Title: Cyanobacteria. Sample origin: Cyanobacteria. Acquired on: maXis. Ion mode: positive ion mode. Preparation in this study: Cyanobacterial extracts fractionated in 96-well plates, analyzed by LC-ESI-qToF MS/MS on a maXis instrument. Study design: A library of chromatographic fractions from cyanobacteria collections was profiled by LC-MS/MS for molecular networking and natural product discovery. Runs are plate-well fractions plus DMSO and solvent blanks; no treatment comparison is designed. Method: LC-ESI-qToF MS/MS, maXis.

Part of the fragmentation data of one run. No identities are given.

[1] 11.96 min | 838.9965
131.1074 5
158.9639 11
226.9511 100
237.1537 4
242.9306 5
273.1669 5
290.1992 5
296.8601 6
317.1652 5
349.2036 6
362.9252 36
363.9233 5
375.3263 5
383.9286 5
411.1876 6
430.9136 9
454.2866 5
461.2255 7
461.3110 6
471.9313 5
502.4860 5
525.7001 5
566.3378 5
566.8909 29
567.8892 5
634.8715 13
702.8600 40
714.1573 5
767.5232 6
770.8600 7
819.8173 5
820.0269 6
820.3130 6
825.1813 5
834.8748 5
835.5605 6

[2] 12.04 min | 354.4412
148.9248 51
154.0923 53
226.9524 100
241.1303 60
266.2864 64
311.1254 55
336.3615 45
352.1744 51
352.2080 48

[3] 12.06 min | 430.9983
132.0716 2
158.9619 13
166.8635 2
184.8879 6
190.8164 3
201.1552 2
226.9519 100
227.9547 8
252.9090 3
293.7697 3
294.9370 9
320.8578 2
362.9277 11
425.7585 2
428.3081 3
428.3819 2
429.2760 2
429.3183 4

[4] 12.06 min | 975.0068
64.9133 9
145.0888 10
158.9630 16
226.9512 100
277.0982 8
287.0932 10
360.2473 10
362.9247 48
364.9282 9
369.7771 8
376.9086 10
377.1945 10
379.9082 9
430.9128 43
431.9139 13
435.3698 10
466.5316 12
498.9025 10
561.0980 9
566.8875 17
581.6049 9
606.8245 8
634.8831 26
635.9016 10
669.4221 9
694.1578 10
702.8564 40
770.8597 15
771.8291 9
838.8416 25
906.8077 14
906.8533 19
907.8547 10
909.6741 12
936.6238 8
970.4767 8

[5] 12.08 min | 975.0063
158.9639 23
203.7825 8
226.9507 100
227.2047 7
227.9552 7
228.9535 8
233.9146 7
236.1260 8
294.9402 27
307.1610 7
309.1274 8
311.1808 7
334.9702 7
352.0989 9
362.9232 24
363.9262 7
430.9103 19
467.5324 7
586.3843 8
600.5377 8
634.8791 14
636.1123 9
644.2629 8
685.4395 7
688.8610 7
702.8589 22
756.4565 11
770.8447 28
838.8347 16
838.9131 8
865.1113 8
865.2635 7
891.8787 8
903.7726 7
906.8308 8
971.7472 8

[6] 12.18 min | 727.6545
226.9534 4
430.9134 4
436.8945 2
442.7950 2
488.8662 2
566.9050 2
661.7987 2
685.4346 100
686.4372 64
686.5274 3
686.5742 2
687.4406 12
688.4387 4
696.0336 3
724.8898 2

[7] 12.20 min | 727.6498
146.1141 2
158.9618 4
177.1228 2
428.9096 2
481.2966 2
661.8459 2
685.4365 100
686.4381 53
687.4396 15
688.4532 3
725.4125 2
726.1487 2

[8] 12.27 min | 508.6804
100.0746 29
152.9922 21
158.9633 46
171.0089 24
226.9521 100
228.0992 25
254.2872 41
256.2617 55
257.2616 34
268.3057 28
282.2690 24
284.2974 24
298.1509 20
306.9831 21
371.1611 54
372.1606 23
375.1798 20
411.3528 22
439.1641 21
440.1529 21
441.1553 21
441.2984 25
451.7960 20
454.5068 21
460.4861 23
464.5234 23
467.3332 23
469.3209 30
482.8468 29
505.3270 20
506.4403 23
506.5557 20
506.8030 22

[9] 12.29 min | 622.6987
109.0991 7
125.0581 6
146.1163 7
158.9650 6
200.9492 5
226.9518 9
238.2496 6
265.2542 5
277.1876 7
283.3130 5
292.2574 6
310.2782 6
311.2934 21
318.2083 7
340.2823 100
340.3558 10
341.2892 19
341.3627 6
342.2810 6
353.0852 6
353.9419 6
354.2976 6
362.9326 6
366.3340 5
430.9081 5
431.2033 5
480.8510 5
483.2930 6
484.9566 5
520.5741 8
521.5927 6
569.3002 5
578.6432 5
620.4071 8
620.4389 10
620.9025 7

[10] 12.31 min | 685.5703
115.1092 36
136.1107 56
214.1597 44
221.0896 44
226.9514 100
251.9706 43
313.0902 45
321.8537 35
338.6516 36
362.9336 43
377.2029 66
388.2574 35
399.2888 41
405.3389 41
406.2668 29
447.9070 43
483.0884 36
487.4935 49
492.8413 36
498.3160 48
522.6029 40
552.3201 69
552.4557 48
564.9279 41
569.3678 42
605.5568 35
605.8605 40
647.3535 40
663.7879 36
681.4252 39
682.6411 44
683.4279 71
683.5563 52

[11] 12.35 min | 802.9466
136.1104 8
146.1193 15
158.9635 21
174.9476 8
197.1459 8
218.9203 8
226.9511 100
227.9614 8
228.9539 8
268.9683 8
272.1790 8
362.9266 22
430.9128 33
433.7943 8
467.4127 8
480.3588 9
498.9021 18
553.8735 8
566.8876 15
568.8961 9
598.8186 8
634.8755 11
649.4103 8
649.9174 9
681.2016 10
682.7656 8
706.6580 9
735.5031 9
744.8788 8
770.8523 9
783.1927 11
783.2676 17
784.8419 9
799.6290 9
799.8517 9
800.8875 9

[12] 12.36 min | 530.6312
158.9644 21
226.9512 100
242.9317 16
256.9600 16
329.1263 16
352.9588 14
362.9174 14
363.9280 13
420.9041 17
431.9233 13
433.4215 14
451.0741 12
463.2038 14
487.0367 14
497.3082 18
498.8446 14
498.8935 15
501.2695 12
527.3350 14
528.4307 12
528.5480 25

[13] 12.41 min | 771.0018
97.9506 5
158.8836 6
158.9630 41
159.9702 5
164.1074 6
226.9520 100
226.9985 5
237.1429 5
263.1222 9
279.1397 7
304.0524 5
353.1424 5
362.9272 56
409.2626 5
430.9156 58
431.9188 7
498.9023 57
499.9123 14
566.8903 53
567.8862 9
578.0517 5
634.8734 29
674.3444 5
702.8609 22
703.9008 5
706.9712 6
731.3228 5
736.4921 5
749.8135 5
757.7811 10
758.2713 5
759.7075 7
767.5035 6
767.6158 6
767.6901 5
768.5161 6

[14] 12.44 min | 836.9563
158.9586 8
226.9511 100
228.9558 7
265.9909 9
294.9361 29
301.1930 7
326.8670 7
326.9641 9
327.2268 7
328.2462 9
362.9283 77
363.9255 12
430.9131 41
431.9197 9
462.8771 7
489.0895 8
494.1851 7
498.9001 20
566.8893 22
572.8295 7
634.8758 16
635.8785 6
702.8631 84
702.9448 7
703.8700 18
741.8575 7
745.0095 7
746.5255 8
757.5106 7
770.8457 20
771.6152 7
771.8505 6
772.8648 9
820.0503 8
822.7875 7
828.8599 7

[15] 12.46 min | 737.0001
120.9821 8
158.9630 30
220.9323 10
226.9513 100
227.9506 8
228.9535 12
294.9337 9
324.3172 11
324.9984 8
362.2704 9
362.9228 47
364.9186 11
381.3366 10
397.2787 8
430.9133 27
432.9254 9
452.4773 10
494.5556 9
530.2667 8
540.8665 12
546.3638 8
566.8812 11
592.9063 11
597.5426 8
611.9128 8
620.0857 8
635.8864 9
655.1055 9
666.8196 10
701.4196 9
710.4701 13
721.9825 9
732.5961 8
733.8407 13
733.8839 8
734.5524 9

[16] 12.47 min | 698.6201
48.9877 9
158.9645 25
187.9631 8
197.9789 7
216.9271 8
223.9086 7
226.9501 100
259.1297 8
288.9402 8
294.9353 15
301.2096 8
339.2187 8
354.9008 10
362.9311 33
363.9301 17
397.2231 9
430.9123 62
458.0643 9
481.3179 10
498.9006 15
501.3443 10
562.8809 9
563.3467 9
566.8892 67
595.7492 9
634.8820 12
634.9886 10
635.1340 8
659.2780 8
660.6325 10
678.1296 8
695.4094 7
695.4807 12
696.5245 8
696.6501 8
697.0526 7
